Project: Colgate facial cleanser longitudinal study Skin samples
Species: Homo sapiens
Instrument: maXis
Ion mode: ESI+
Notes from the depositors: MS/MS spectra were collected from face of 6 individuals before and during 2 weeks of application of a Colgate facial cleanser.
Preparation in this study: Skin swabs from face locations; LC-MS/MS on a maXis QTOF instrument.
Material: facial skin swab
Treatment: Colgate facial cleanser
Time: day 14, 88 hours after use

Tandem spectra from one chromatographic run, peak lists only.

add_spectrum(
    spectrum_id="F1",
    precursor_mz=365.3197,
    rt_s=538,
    mz=[109.104,115.040,143.078,151.095,177.161,183.128,184.116,185.129,195.115,197.078,197.124,225.165,243.093,251.191,282.274,285.228,305.123,307.148,330.209,343.268,347.004,347.095,350.351,363.252,365.320],
    intensity=[130,76,145,87,75,112,98,96,87,80,133,90,119,145,121,124,115,59,89,28,28,57,51,60,999]
)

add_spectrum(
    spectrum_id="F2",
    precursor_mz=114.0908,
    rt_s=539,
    mz=[86.057,114.091],
    intensity=[238,999]
)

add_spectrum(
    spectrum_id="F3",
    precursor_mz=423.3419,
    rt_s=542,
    mz=[101.065,127.110,133.086,135.111,143.104,187.153,195.109,201.167,217.185,226.215,237.112,237.215,239.154,255.234,266.176,279.113,293.121,294.166,297.247,333.174,351.251,363.225,365.278,377.158,379.294,388.193,420.261,421.351,423.345],
    intensity=[150,139,155,87,114,150,185,38,150,142,196,139,242,84,272,152,144,117,95,112,65,109,73,171,120,109,207,98,999]
)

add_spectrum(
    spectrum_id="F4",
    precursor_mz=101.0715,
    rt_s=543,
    mz=[82.940,98.078,101.071],
    intensity=[243,142,999]
)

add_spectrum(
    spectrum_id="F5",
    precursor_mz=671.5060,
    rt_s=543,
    mz=[101.101,117.091,133.084,175.131,177.111,199.174,199.198,233.173,241.126,242.276,253.150,259.241,272.151,281.198,283.167,291.220,295.267,299.270,319.188,328.200,336.215,348.751,392.286,397.285,415.264,419.255,423.347,425.291,481.262,495.411,513.187,531.346,541.354,667.397,669.482,671.505],
    intensity=[33,39,22,74,50,37,33,41,18,24,17,23,17,17,16,51,20,19,27,20,18,20,20,20,23,18,24,21,15,25,23,18,15,24,23,999]
)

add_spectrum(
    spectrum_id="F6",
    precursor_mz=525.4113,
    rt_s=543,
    mz=[101.055,120.093,134.089,158.911,187.033,209.149,225.238,226.210,236.237,237.238,238.257,252.277,254.249,264.270,279.197,283.161,291.266,301.268,327.090,328.304,377.220,407.345,447.341,463.300,478.459,490.464,491.470,497.844,508.466,509.473,510.464,522.601,523.191,523.428,523.602,525.409],
    intensity=[80,109,75,68,63,35,48,75,362,203,57,65,54,72,84,27,49,59,71,41,63,48,71,46,52,82,31,67,306,204,48,63,54,60,127,999]
)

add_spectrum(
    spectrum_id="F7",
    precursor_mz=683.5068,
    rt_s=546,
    mz=[87.082,97.100,98.057,101.096,115.074,116.079,117.089,133.082,147.098,155.053,157.124,159.140,167.181,171.126,175.133,177.114,177.133,191.132,198.120,204.160,209.138,231.156,232.127,233.177,235.183,278.218,281.202,299.298,310.246,367.258,473.342,515.360,597.415,597.928,681.555,683.513],
    intensity=[195,171,254,168,214,242,741,208,273,236,164,183,195,189,999,226,186,168,199,289,251,186,205,465,171,258,195,205,171,189,208,388,242,357,223,360]
)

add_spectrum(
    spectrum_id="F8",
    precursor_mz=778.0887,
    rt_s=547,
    mz=[97.069,103.074,115.073,117.088,177.108,199.204,210.914,227.205,233.178,235.148,245.132,254.206,277.170,287.211,297.929,322.932,351.219,360.128,369.249,370.262,389.257,409.933,429.943,432.078,445.116,449.964,471.168,521.941,561.972,579.331,693.986,694.993,736.037,737.050,775.588,778.079],
    intensity=[100,62,88,54,61,72,52,53,176,64,56,60,74,62,88,57,63,63,58,53,71,95,53,56,54,80,57,67,84,90,999,165,293,97,107,412]
)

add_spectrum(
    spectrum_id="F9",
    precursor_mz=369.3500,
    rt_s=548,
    mz=[101.056,111.041,117.089,129.054,161.132,173.126,175.144,183.141,185.120,190.167,205.190,237.114,241.175,242.143,247.246,257.202,259.174,269.975,285.006,288.189,315.230,315.965,331.327,348.039,350.198,355.056,355.075,361.987,367.211,367.334,369.354],
    intensity=[166,191,139,565,239,170,121,198,125,132,184,104,180,160,153,201,250,208,142,184,160,139,146,101,222,142,108,66,114,173,999]
)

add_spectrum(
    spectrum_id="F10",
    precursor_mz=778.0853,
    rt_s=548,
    mz=[85.105,87.035,97.100,99.040,101.071,117.091,175.128,177.115,191.180,199.204,208.925,246.913,257.110,258.247,261.166,286.221,295.941,297.927,298.920,315.186,389.250,403.227,418.238,421.216,429.946,431.267,449.963,473.973,541.967,561.972,562.985,580.012,693.992,694.997,736.048,778.094],
    intensity=[59,64,75,76,67,137,60,65,52,85,81,63,68,51,62,76,115,86,55,69,68,97,61,72,73,63,103,56,144,162,54,51,999,268,280,410]
)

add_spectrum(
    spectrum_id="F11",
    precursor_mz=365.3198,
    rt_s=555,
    mz=[95.084,121.098,131.083,157.100,159.114,171.121,177.109,183.117,185.128,195.115,197.126,199.149,200.153,201.154,211.147,213.163,217.186,224.913,225.158,239.172,252.188,253.192,266.149,271.239,281.127,281.230,305.266,349.198,363.155,363.296,365.316],
    intensity=[165,220,154,321,78,147,62,115,135,108,174,76,188,112,57,124,147,78,112,110,133,186,101,115,135,89,112,133,89,94,999]
)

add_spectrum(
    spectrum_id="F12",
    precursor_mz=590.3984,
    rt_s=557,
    mz=[131.090,133.088,139.150,161.119,173.120,175.131,202.093,261.217,279.079,280.082,281.085,281.250,282.269,307.115,308.113,313.277,335.147,363.175,363.195,364.184,391.202,391.230,392.210,394.211,407.275,419.239,420.236,475.291,476.297,477.302,511.283,531.359,532.372,533.354,551.222,569.233],
    intensity=[77,47,49,52,67,50,46,47,819,160,52,81,57,49,63,49,144,47,68,63,96,51,65,57,65,999,393,626,203,56,91,999,169,68,48,62]
)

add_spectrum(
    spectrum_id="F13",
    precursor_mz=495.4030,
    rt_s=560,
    mz=[121.103,123.115,124.087,155.104,165.123,170.113,189.156,207.201,226.228,233.182,239.149,240.158,240.228,286.837,318.323,336.805,337.392,383.219,405.255,408.800,465.018,467.203,475.407,479.384,489.798,495.399],
    intensity=[85,90,99,106,80,84,77,66,116,22,119,104,70,92,58,51,32,75,49,99,31,65,44,150,84,999]
)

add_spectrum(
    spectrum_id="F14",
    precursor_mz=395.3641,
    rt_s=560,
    mz=[105.077,133.104,147.114,153.161,175.110,193.085,199.144,203.181,213.124,239.145,247.234,281.181,292.197,313.296,334.305,354.146,376.258,377.255,393.290],
    intensity=[705,999,916,540,458,458,599,776,823,599,317,881,494,435,611,670,411,505,987]
)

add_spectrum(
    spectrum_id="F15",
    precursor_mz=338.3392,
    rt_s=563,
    mz=[103.078,128.103,151.115,158.829,170.158,181.190,209.139,229.075,237.185,268.262,285.139,290.985,303.305,321.257,321.293,321.319,322.314,338.335],
    intensity=[248,222,341,53,182,195,185,265,122,112,126,122,308,268,192,255,175,999]
)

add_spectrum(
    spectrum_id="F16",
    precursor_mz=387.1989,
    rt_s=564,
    mz=[86.093,97.071,98.979,109.103,147.061,155.104,157.092,185.127,232.178,299.050,327.016,342.183,385.168,385.220,385.254,385.289,385.360,387.199],
    intensity=[47,58,16,99,63,35,67,60,45,15,98,59,36,39,104,137,31,999]
)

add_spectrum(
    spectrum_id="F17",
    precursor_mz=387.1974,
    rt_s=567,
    mz=[113.096,125.059,151.146,215.134,231.206,235.078,240.088,256.117,279.231,339.342,368.217,385.158,385.277,387.199],
    intensity=[129,145,173,188,129,90,142,88,152,219,98,93,346,999]
)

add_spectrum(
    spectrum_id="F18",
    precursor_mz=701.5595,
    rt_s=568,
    mz=[117.093,123.113,141.163,168.134,177.113,194.020,198.087,198.146,233.177,240.143,251.190,291.220,332.222,356.945,373.141,411.367,447.290,465.320,473.297,479.427,503.257,513.369,573.340,623.547,643.485,655.388,697.576,698.495,698.992,699.478,699.539,700.000,701.552],
    intensity=[43,21,42,19,25,13,15,26,47,20,11,21,23,13,12,17,14,13,16,16,14,20,14,11,13,16,14,48,47,27,110,16,999]
)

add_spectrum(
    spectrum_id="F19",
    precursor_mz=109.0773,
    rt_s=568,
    mz=[80.941,98.950,109.076],
    intensity=[151,167,999]
)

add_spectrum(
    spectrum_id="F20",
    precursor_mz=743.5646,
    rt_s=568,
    mz=[115.072,117.091,141.161,158.107,175.134,176.130,207.146,216.173,233.175,282.050,291.215,300.067,311.293,319.216,335.185,344.228,382.230,425.320,429.089,438.186,441.257,466.372,486.300,543.394,555.329,599.434,679.440,679.590,685.461,739.582,739.612,740.589,740.634,741.326,741.468,743.561],
    intensity=[32,98,40,26,47,51,22,32,45,29,19,22,32,28,24,27,20,70,26,26,25,20,28,40,23,31,20,32,21,24,38,36,40,44,25,999]
)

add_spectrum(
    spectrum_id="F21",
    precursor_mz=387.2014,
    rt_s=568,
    mz=[155.103,170.842,179.118,195.136,209.164,216.057,231.099,248.099,267.157,291.196,339.341,341.197,342.189,361.318,371.215,385.221,385.266,385.295,387.199],
    intensity=[89,89,85,84,87,111,136,59,136,96,92,24,78,78,75,82,99,99,999]
)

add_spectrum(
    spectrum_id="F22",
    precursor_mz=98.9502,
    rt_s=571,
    mz=[80.940,98.950],
    intensity=[704,999]
)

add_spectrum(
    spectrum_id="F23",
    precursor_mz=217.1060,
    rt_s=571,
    mz=[172.076,174.073,217.103],
    intensity=[94,99,999]
)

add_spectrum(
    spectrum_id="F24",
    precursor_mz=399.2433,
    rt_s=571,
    mz=[199.079,217.085,223.087,231.164,253.034,283.155,296.297,299.166,319.255,397.419],
    intensity=[392,644,429,579,327,607,653,999,205,355]
)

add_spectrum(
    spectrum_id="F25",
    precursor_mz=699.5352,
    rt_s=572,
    mz=[85.104,89.059,99.082,115.080,117.093,142.936,145.080,164.913,175.136,186.158,197.077,228.166,253.211,260.204,261.072,305.160,310.278,327.219,338.161,351.241,357.184,405.289,409.235,433.272,457.335,487.311,498.025,505.328,517.370,531.380,600.455,602.054,696.589,697.021,697.567,699.541],
    intensity=[59,75,44,50,44,47,33,46,34,35,101,65,35,34,39,35,30,49,46,45,65,34,31,55,42,69,30,31,30,40,33,55,31,37,60,999]
)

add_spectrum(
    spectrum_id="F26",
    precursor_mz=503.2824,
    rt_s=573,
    mz=[101.069,121.100,156.103,247.130,330.206,359.035,458.274,459.291,486.353,487.433,501.270,501.461,503.280],
    intensity=[250,222,179,110,110,81,194,191,185,100,110,153,999]
)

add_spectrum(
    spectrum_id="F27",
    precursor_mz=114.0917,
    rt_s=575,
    mz=[113.077,114.090,114.292],
    intensity=[113,999,58]
)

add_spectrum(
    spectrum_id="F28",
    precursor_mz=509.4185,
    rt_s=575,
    mz=[117.086,142.937,169.093,189.133,252.262,265.186,276.177,285.248,295.119,311.301,405.256,417.223,465.384,473.385,477.510,483.384,491.390,506.386,507.261,507.362,509.417],
    intensity=[116,72,136,85,125,132,98,134,152,159,87,114,103,121,101,116,47,72,85,47,999]
)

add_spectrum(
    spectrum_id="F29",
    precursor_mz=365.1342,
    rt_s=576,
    mz=[117.095,119.079,123.080,147.116,165.164,183.094,195.125,305.285,335.282,349.341,363.171,363.227,363.345,365.131],
    intensity=[129,69,126,76,79,69,71,50,92,71,81,94,72,999]
)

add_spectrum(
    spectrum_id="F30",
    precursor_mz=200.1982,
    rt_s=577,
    mz=[139.105,159.972,200.201],
    intensity=[54,225,999]
)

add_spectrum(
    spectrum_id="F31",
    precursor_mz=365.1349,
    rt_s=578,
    mz=[87.040,127.088,175.156,195.119,217.079,251.167,309.224,323.122,330.209,363.185,363.294,365.139],
    intensity=[69,65,113,107,63,109,119,133,93,117,77,999]
)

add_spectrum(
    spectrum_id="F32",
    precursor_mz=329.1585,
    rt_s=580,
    mz=[99.044,153.005,197.078,227.107,244.113,245.891,282.305,309.230,329.155],
    intensity=[207,110,174,227,257,120,37,127,999]
)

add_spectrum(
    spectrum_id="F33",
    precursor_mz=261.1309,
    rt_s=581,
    mz=[184.095,261.131],
    intensity=[153,999]
)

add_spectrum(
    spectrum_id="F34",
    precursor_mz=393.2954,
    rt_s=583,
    mz=[151.104,167.036,215.140,236.046,291.157,299.058,333.178,335.178,337.168,349.320,351.093,377.148,377.325,393.300],
    intensity=[291,652,272,136,225,267,206,155,188,249,122,141,206,999]
)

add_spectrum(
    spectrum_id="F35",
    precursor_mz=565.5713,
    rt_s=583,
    mz=[139.153,197.137,199.168,227.200,228.209,267.271,281.294,282.279,283.279,284.262,284.294,299.301,303.233,309.323,310.306,311.314,313.282,327.331,327.352,329.340,338.147,352.335,377.289,381.304,485.359,517.315,522.447,523.471,556.536,562.305,562.452,562.510,563.356,563.434,563.489,565.563],
    intensity=[45,52,46,142,83,76,96,926,189,33,41,78,66,87,658,222,63,49,56,52,82,45,33,35,69,51,39,56,40,44,50,64,45,42,53,999]
)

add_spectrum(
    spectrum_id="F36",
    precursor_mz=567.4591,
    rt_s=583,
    mz=[117.091,151.147,152.988,223.212,281.291,282.277,283.282,299.306,300.300,301.277,309.323,310.307,311.309,327.339,328.343,469.237,482.448,530.453,530.511,551.545,561.266,564.390,564.523,565.315,565.444,565.563,567.456],
    intensity=[14,10,14,12,40,186,33,75,17,16,56,125,55,45,12,10,10,8,8,11,10,16,8,10,13,261,999]
)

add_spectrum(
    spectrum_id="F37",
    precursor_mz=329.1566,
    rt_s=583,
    mz=[161.127,184.100,203.106,247.124,282.279,283.147,293.248,310.324,329.159],
    intensity=[165,178,115,147,206,159,100,134,999]
)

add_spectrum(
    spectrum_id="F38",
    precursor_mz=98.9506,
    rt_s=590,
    mz=[98.072,98.951,99.054],
    intensity=[447,289,999]
)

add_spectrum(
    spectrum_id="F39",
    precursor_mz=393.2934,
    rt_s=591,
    mz=[123.082,127.061,133.089,199.180,251.131,254.049,261.185,279.262,281.179,337.095,377.198,391.162,391.252,393.296],
    intensity=[172,102,155,141,116,111,102,36,180,72,224,224,155,999]
)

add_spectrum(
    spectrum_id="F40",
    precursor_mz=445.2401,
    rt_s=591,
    mz=[124.047,129.055,132.098,235.131,249.038,321.152,327.132,350.291,399.239,400.231,411.924,440.866,442.751,443.252,443.332,443.727,445.244],
    intensity=[237,231,188,171,155,155,122,135,92,129,105,92,40,250,847,36,999]
)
